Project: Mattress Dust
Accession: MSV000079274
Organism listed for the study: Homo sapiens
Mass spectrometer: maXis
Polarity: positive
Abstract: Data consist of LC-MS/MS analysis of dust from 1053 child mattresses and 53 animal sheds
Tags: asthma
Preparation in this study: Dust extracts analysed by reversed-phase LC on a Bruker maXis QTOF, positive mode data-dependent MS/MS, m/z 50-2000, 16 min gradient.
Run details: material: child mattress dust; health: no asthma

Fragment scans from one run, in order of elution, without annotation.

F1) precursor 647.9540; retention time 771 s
(647.452,100)
(647.553,22)
(647.954,76)

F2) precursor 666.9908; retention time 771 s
(227.202,100)
(664.568,76)

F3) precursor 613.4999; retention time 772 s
(611.483,3)
(613.500,100)

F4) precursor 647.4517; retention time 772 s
(647.336,2)
(647.451,100)
(647.555,9)

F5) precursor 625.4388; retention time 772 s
(393.209,2)
(567.328,2)
(622.545,4)
(625.438,100)

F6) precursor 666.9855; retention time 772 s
(133.087,43)
(227.200,60)
(269.250,54)
(655.389,68)
(663.548,66)
(664.106,100)
(664.438,46)
(664.557,48)

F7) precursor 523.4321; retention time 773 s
(250.253,20)
(523.431,100)

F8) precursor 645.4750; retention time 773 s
(117.092,100)
(197.224,90)
(255.267,90)
(309.279,85)
(437.227,94)
(611.359,97)

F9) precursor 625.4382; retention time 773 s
(117.091,2)
(509.294,2)
(622.540,2)
(623.545,2)
(625.438,100)

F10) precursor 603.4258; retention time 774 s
(603.425,100)

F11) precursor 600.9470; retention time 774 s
(313.308,95)
(581.347,100)

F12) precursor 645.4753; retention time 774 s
(309.277,83)
(611.365,100)

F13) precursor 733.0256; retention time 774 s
(133.089,77)
(647.945,52)
(715.407,100)

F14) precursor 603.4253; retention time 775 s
(603.425,100)

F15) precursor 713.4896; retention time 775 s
(133.088,3)
(671.378,2)
(713.490,100)

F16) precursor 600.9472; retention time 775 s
(133.086,100)
(349.183,86)

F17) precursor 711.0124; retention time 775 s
(327.322,72)
(613.339,54)
(671.380,100)

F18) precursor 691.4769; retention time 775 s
(269.284,2)
(627.355,2)
(685.396,2)
(689.550,2)
(691.478,100)

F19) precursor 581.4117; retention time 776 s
(581.413,100)
(581.473,16)

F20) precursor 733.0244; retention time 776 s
(269.280,61)
(327.328,100)
(657.369,78)

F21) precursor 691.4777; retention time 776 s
(569.325,1)
(685.394,3)
(689.532,1)
(691.477,100)

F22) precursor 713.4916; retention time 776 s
(613.346,2)
(671.378,3)
(710.553,2)
(713.491,100)

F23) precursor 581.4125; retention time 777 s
(581.412,100)
(581.473,22)

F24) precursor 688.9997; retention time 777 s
(117.091,95)
(133.085,59)
(211.244,63)
(327.329,72)
(569.313,100)
(627.352,94)
(685.396,59)

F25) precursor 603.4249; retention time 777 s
(603.426,100)

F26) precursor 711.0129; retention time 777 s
(177.113,99)
(671.389,100)
(708.786,78)

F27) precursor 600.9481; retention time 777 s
(175.131,100)

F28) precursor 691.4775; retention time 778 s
(133.088,2)
(627.358,2)
(685.401,3)
(691.478,100)

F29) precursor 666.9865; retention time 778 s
(117.092,85)
(133.087,69)
(177.110,49)
(211.245,84)
(583.325,66)
(584.331,60)
(641.371,100)
(663.542,58)
(664.096,51)
(664.437,83)
(664.559,72)

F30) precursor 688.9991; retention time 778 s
(117.092,63)
(155.180,66)
(547.334,75)
(569.314,75)
(627.354,96)
(685.401,100)

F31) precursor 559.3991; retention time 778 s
(559.400,100)

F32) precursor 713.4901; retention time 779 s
(710.576,3)
(713.490,100)

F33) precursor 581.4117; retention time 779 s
(581.411,100)
(581.475,46)

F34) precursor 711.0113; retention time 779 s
(133.087,100)

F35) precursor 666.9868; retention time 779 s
(583.331,43)
(641.375,100)
(664.093,58)

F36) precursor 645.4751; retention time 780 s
(211.241,62)
(309.279,96)
(539.302,86)
(597.337,100)

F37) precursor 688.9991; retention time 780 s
(685.391,100)

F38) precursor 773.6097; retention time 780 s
(771.519,2)
(771.583,5)
(772.009,3)
(773.610,100)

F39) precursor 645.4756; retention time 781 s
(133.083,100)
(141.161,81)
(481.256,64)
(539.297,59)
(597.340,59)
(643.485,58)

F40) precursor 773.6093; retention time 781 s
(771.527,3)
(771.591,3)
(773.609,100)

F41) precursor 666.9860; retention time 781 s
(283.260,100)
(641.372,75)
(664.561,65)

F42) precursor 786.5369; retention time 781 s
(197.229,4)
(786.537,100)

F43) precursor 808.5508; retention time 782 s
(283.262,5)
(313.307,5)
(808.552,100)

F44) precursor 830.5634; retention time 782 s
(830.562,100)

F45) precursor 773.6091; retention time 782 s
(743.003,2)
(771.589,5)
(773.610,100)

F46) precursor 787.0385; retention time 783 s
(313.309,3)
(715.400,3)
(785.527,4)
(787.037,100)

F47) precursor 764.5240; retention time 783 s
(197.224,3)
(313.306,3)
(729.420,2)
(764.525,100)

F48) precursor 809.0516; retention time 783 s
(808.549,100)
(809.051,75)
(809.551,57)

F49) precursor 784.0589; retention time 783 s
(117.090,100)
(141.161,65)
(155.179,59)
(175.130,77)
(255.268,89)
(313.311,71)
(715.399,100)
(773.458,94)
(774.460,80)

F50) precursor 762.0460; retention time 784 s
(117.091,100)
(175.135,76)
(177.113,77)
(197.224,97)
(671.385,91)
(762.049,86)

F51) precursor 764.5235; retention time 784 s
(133.087,3)
(141.164,2)
(197.228,2)
(227.198,2)
(255.229,3)
(283.259,3)
(729.408,3)
(764.524,100)

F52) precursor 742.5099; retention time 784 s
(255.266,2)
(685.389,2)
(739.598,5)
(740.601,6)
(742.510,100)

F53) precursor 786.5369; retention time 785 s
(786.537,100)

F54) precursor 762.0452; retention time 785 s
(117.092,50)
(133.083,77)
(175.131,100)
(177.110,60)
(227.197,63)
(255.264,74)
(729.420,100)

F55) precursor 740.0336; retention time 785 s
(117.091,57)
(133.086,57)
(175.132,47)
(197.225,94)
(255.229,60)
(255.268,82)
(313.306,70)
(569.309,42)
(627.362,60)
(685.389,100)

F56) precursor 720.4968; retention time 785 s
(227.202,2)
(583.327,2)
(720.497,100)

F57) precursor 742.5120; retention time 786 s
(313.308,2)
(627.354,2)
(685.394,2)
(739.595,2)
(740.606,3)
(742.510,100)

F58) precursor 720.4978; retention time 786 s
(141.162,2)
(699.413,2)
(720.500,100)

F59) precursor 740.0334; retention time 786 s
(113.134,42)
(117.090,47)
(127.147,56)
(133.085,81)
(177.109,56)
(197.226,87)
(255.232,36)
(255.267,68)
(313.312,100)
(627.357,36)
(685.401,57)

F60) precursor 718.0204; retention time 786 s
(133.086,54)
(175.132,74)
(197.229,98)
(255.269,68)
(313.308,78)
(583.325,50)
(642.367,52)
(699.416,100)

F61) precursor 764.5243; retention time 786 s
(133.085,3)
(283.262,3)
(311.294,4)
(729.421,2)
(764.524,100)

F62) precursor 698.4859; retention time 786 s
(197.227,2)
(481.265,2)
(539.299,2)
(695.576,4)
(696.587,3)
(698.485,100)

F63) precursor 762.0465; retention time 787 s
(133.087,69)
(197.224,100)
(313.307,94)
(671.384,79)
(729.421,65)

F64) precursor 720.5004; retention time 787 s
(127.149,1)
(227.200,1)
(283.263,1)
(313.310,1)
(583.331,1)
(641.374,1)
(699.415,2)
(720.501,100)

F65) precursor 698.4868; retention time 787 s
(197.225,1)
(655.388,1)
(695.576,2)
(696.577,2)
(698.487,100)

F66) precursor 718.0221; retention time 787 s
(117.089,89)
(133.085,96)
(175.133,47)
(197.225,75)
(233.174,48)
(313.311,55)
(525.291,100)
(583.331,52)
(641.374,72)
(699.417,77)
(700.415,75)

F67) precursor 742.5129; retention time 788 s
(739.601,3)
(742.513,100)

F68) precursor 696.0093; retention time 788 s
(117.091,100)
(133.084,72)
(175.132,95)
(177.112,68)
(255.268,57)
(313.311,79)
(539.303,65)
(597.339,96)
(655.375,80)

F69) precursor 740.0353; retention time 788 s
(177.110,83)
(197.223,100)
(313.310,86)
(569.315,66)
(685.395,85)

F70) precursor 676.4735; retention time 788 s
(227.202,2)
(311.292,1)
(313.311,2)
(553.320,2)
(669.410,1)
(676.474,100)

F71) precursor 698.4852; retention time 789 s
(113.132,1)
(117.088,1)
(177.114,1)
(197.224,1)
(431.294,1)
(481.262,1)
(655.384,2)
(695.579,2)
(696.578,1)
(698.486,100)

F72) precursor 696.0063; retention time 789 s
(117.090,64)
(133.085,69)
(141.159,42)
(255.269,48)
(313.311,62)
(539.296,47)
(597.343,55)
(655.382,100)
(656.386,40)
(693.571,45)
(693.784,42)

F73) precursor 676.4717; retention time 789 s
(133.085,2)
(155.181,1)
(197.224,1)
(227.200,1)
(313.310,1)
(437.232,1)
(611.364,1)
(669.402,2)
(670.404,1)
(676.472,100)

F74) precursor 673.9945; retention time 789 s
(117.091,59)
(197.228,44)
(437.229,49)
(495.278,65)
(553.321,69)
(611.355,58)
(669.404,100)
(671.541,40)
